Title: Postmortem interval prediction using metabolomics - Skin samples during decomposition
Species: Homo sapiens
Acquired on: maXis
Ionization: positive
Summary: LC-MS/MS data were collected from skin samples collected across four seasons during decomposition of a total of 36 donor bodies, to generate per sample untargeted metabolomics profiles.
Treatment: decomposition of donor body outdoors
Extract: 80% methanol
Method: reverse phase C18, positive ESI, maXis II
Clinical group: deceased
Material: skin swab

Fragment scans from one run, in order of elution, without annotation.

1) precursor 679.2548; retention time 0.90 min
163.0813 7
282.0673 5
300.0454 5
317.1218 8
337.1064 35
338.0835 12
338.1142 15
344.1614 6
363.1816 4
365.0676 24
365.1355 100
365.9653 6
366.0648 12
366.1396 15
367.0551 4
367.1251 8
562.9606 5
580.9374 4

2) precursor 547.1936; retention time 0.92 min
149.0642 9
191.0022 7
233.0871 14
240.9608 9
336.9760 6
337.0517 40
337.1061 100
337.1572 6
338.0454 10
338.1089 21
343.7153 5
393.0111 7
434.1604 10
485.1606 7
530.9661 4

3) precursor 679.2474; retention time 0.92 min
105.0370 6
165.0629 9
216.0817 8
243.0734 5
317.1297 4
337.0787 18
337.1098 45
338.1006 8
339.1056 5
365.0245 7
365.1339 100
366.0688 7
366.1011 4
366.1353 26
367.1235 8
367.1492 10
374.0469 4
386.1326 5

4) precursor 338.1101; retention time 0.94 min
199.1483 89
268.0638 100
305.0515 54
312.2794 22
332.3628 50

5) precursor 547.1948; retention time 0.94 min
205.0929 9
337.1035 100
338.0935 12
338.3815 4
341.2223 10
365.1300 7
437.2867 6

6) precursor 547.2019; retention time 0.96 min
163.0703 10
180.9775 11
233.0700 34
337.0218 7
337.0421 9
337.0991 100
338.1050 28
353.0100 12
529.3224 5

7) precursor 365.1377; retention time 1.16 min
165.0654 12
365.1343 100

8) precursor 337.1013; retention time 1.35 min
183.0979 4
316.9861 5
337.0991 100

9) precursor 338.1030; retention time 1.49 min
78.8783 33
146.9764 67
181.0846 44
183.1039 29
225.0420 55
338.1003 100

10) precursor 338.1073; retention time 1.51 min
179.0701 32
182.0858 60
183.1018 32
338.1058 100

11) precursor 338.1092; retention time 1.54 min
164.1104 100
183.0840 48
309.1173 63
331.0970 83

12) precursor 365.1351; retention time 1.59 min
364.1753 12
365.0802 12
365.1347 100
365.3189 3

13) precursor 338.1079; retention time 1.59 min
260.0655 47
338.1061 100

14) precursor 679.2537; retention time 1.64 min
163.0773 9
164.0948 5
180.9761 6
282.1612 4
306.1337 6
337.0209 6
337.0556 7
337.1072 46
338.1030 12
339.1134 6
344.1193 7
361.0670 5
365.1292 100
366.0904 7
366.1330 27
652.1929 5
662.1477 4

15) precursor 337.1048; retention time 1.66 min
179.0776 8
203.1226 9
337.1024 100

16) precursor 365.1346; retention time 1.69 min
153.0233 50
164.0810 100

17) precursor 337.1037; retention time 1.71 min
221.1099 10
282.1544 7
331.2350 7
334.6574 4
335.2178 7
337.1019 100

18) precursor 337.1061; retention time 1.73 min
127.0434 100
163.1536 77
183.0921 61
194.1846 18
300.9267 61
335.1278 53

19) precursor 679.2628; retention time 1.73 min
315.1253 6
337.0827 47
337.1092 55
338.1143 19
339.0703 8
341.1625 4
365.1299 100
365.9760 4
366.1416 21
390.0241 7

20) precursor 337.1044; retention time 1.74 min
179.0715 3
313.0227 8
337.1026 100

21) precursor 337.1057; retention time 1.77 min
336.5762 4
337.0410 19
337.1017 100
337.2876 3

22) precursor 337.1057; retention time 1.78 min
337.0124 6
337.1060 100

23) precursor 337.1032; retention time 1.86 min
150.7554 3
304.8916 3
337.1026 100

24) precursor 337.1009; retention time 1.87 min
203.0029 8
337.1032 100

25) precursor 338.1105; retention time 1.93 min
242.1133 64
272.2376 100
286.1678 51

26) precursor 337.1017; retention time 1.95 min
223.0966 4
333.9014 5
335.0861 6
337.0974 100

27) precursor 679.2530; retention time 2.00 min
241.1122 5
292.0920 11
337.0619 13
337.1015 55
338.0617 8
338.1006 15
338.2653 4
339.0744 5
365.0778 21
365.1354 100
366.1319 36
378.1345 8
423.1110 4
445.0976 10
481.3075 4
494.0469 5
520.1561 6

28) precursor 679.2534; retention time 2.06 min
243.0890 3
279.0916 4
331.1139 3
333.1422 6
337.1069 33
338.1084 7
348.1448 3
360.3445 4
365.0430 8
365.0888 11
365.1352 100
365.9117 4
366.1236 13
366.1452 19
367.1338 9
462.0856 4
486.0061 4
592.1564 4

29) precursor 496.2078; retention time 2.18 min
115.0420 14
133.0534 30
181.0557 13
184.0763 14
185.0597 41
185.0803 100
186.0872 48
187.0843 13
197.0808 12
209.0689 39
210.0862 13
227.0897 18
281.1037 35
285.1628 14
311.1108 13
317.1214 38
347.1036 13
347.1342 13

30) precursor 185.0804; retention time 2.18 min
123.0481 13
123.0781 2
125.0544 7
153.0508 15
155.0637 8
167.1098 8
185.0783 100

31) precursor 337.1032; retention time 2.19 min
145.0850 100
171.1344 96
321.1089 84

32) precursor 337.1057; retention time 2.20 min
147.7095 25
209.4713 25
272.1627 100
285.2109 51

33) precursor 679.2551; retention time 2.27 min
167.0509 5
185.0761 9
233.0812 6
249.1146 6
337.0629 15
337.1064 52
338.0841 6
339.1049 5
347.0984 7
353.0783 8
365.0216 6
365.1344 100
365.9923 8
366.0420 6
366.0654 5
366.1437 20
367.1107 9
677.1860 5

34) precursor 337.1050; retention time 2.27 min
149.1026 12
278.2005 12
337.1006 100

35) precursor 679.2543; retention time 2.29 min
165.0848 6
185.0108 7
315.0952 4
334.1652 5
337.0070 8
337.0592 7
337.1075 43
338.0595 4
338.1195 14
364.8784 4
364.9837 5
365.0716 6
365.1356 100
366.1389 28
367.1309 11
483.1620 3

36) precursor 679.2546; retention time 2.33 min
149.0531 9
163.0874 7
165.0847 6
243.0960 8
245.9534 5
253.0880 8
307.1142 5
315.0746 5
336.9725 5
337.1064 41
338.1245 8
343.0942 9
365.1342 100
365.2414 8
366.0869 8
366.1325 13
422.0608 5
449.1562 9

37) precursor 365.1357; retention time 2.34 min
193.0965 8
205.0276 8
229.1131 5
235.1047 8
242.0808 9
243.0984 11
245.1047 6
288.1869 4
327.1437 7
335.2295 7
346.1391 8
363.1769 10
365.1308 100

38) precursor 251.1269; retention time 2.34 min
167.0711 19
251.1282 100

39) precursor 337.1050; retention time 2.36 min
189.1282 100
265.1628 88
271.9429 88
334.9413 45

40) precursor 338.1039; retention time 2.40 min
125.0227 75
197.0452 81
278.1284 100
331.2245 90
332.9823 27

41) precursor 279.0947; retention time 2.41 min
243.1177 60
244.1610 96
277.1495 100

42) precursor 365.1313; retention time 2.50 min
233.0772 12
301.1220 4
318.7078 7
365.1295 100

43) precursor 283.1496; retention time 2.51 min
95.0847 83
97.0693 58
247.1221 69
247.2427 53
248.0690 77
248.1329 58
265.1525 100
267.1409 43

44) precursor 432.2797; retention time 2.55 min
133.0792 16
175.0955 14
181.1828 10
221.1421 12
233.0827 13
295.0653 14
297.1140 10
304.0928 10
327.2045 19
332.0086 10
383.9668 19
415.1284 13
415.2442 100
416.0977 15
416.2116 29
416.2574 18
417.2521 10
432.2859 60

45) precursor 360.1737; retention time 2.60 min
105.0350 16
163.0135 5
163.0743 100
164.0782 13
181.0486 5
207.0930 4
219.0657 4
231.0265 4
233.0909 4
238.9843 4
239.0871 3
240.1114 5
265.0321 5
341.1119 3

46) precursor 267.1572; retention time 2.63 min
99.0464 45
111.0782 51
153.1297 53
159.0817 45
159.1226 30
161.9425 50
213.1196 33
229.0194 46
231.1233 100
233.1119 56
249.0574 26
249.1530 76
250.1360 27
265.1105 30

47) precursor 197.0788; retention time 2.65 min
131.9741 100

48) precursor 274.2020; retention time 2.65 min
99.0412 22
107.0708 32
143.0826 4
149.0126 18
195.0972 18
197.1152 23
213.1599 20
215.0958 12
215.1222 48
223.1032 15
255.1306 17
257.1395 45
258.1360 20
274.2027 100

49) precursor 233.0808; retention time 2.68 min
117.0539 47
118.0741 100
143.0685 77
143.1111 78
197.1064 51
217.1530 48
223.0574 82

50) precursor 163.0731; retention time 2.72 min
103.0520 9
105.0318 9
105.9741 10
144.0839 7
163.0766 100

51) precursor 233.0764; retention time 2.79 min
198.1613 97
217.0897 100

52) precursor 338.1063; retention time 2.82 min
111.0590 73
176.1108 100
211.0669 59
233.1012 80
249.1474 92
275.0703 83
277.1590 88
321.2111 80
331.2226 53

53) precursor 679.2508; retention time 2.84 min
160.0556 7
181.0473 5
231.0184 5
266.1471 5
273.0915 5
323.0883 8
335.1068 5
337.0438 8
337.0970 55
338.0535 6
338.1074 20
361.1133 5
365.0616 12
365.1301 100
366.0309 6
366.1433 35
367.1845 5
665.1375 7

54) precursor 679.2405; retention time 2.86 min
181.0535 7
199.0522 4
264.1756 3
284.1811 4
313.0906 5
337.0474 7
337.1008 27
338.0943 9
339.1140 3
351.1479 5
362.2225 4
365.1336 100
366.1455 21
367.1403 9
367.1763 5
367.2106 6
421.1143 4
659.1154 4

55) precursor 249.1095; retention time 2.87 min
131.0754 83
165.0873 50
171.0759 83
173.1005 50
187.0749 100
194.8860 26
203.0699 73
214.9877 57
215.0245 99
222.1073 61
231.1169 27

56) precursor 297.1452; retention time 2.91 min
105.0303 21
117.0943 21
133.0554 24
135.0740 28
172.0754 25
177.0804 40
181.0626 27
181.0991 22
183.1379 26
203.1030 27
207.0851 20
211.0791 22
212.0838 22
237.0939 51
249.0813 22
257.2237 23
279.1334 100
280.1440 44

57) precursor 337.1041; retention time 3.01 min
113.0645 3
162.1382 2
177.1181 3
187.1309 2
195.9961 4
205.1285 2
222.1225 3
228.1933 1
229.0905 3
240.1128 3
261.0902 2
277.0482 3
285.1497 3
301.1664 2
301.1964 3
318.1983 2
321.1188 3
337.1058 100

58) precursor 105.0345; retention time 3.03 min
105.0012 14
105.0326 100

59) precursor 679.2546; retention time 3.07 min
126.0729 7
133.0853 15
155.0910 7
177.1173 9
309.1747 8
335.1158 8
337.0566 14
337.1048 47
338.0237 11
338.1061 16
351.1909 7
365.0611 9
365.1380 100
366.1331 23
367.1317 12
367.1726 7
385.2261 7
410.1839 7

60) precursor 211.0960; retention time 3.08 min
105.0321 53
106.0395 16
117.0696 13
142.9474 6
149.0560 100
150.0442 12
150.0668 18
169.0847 27
174.1164 18
175.0984 9
178.0414 20
185.7737 4
192.0859 9
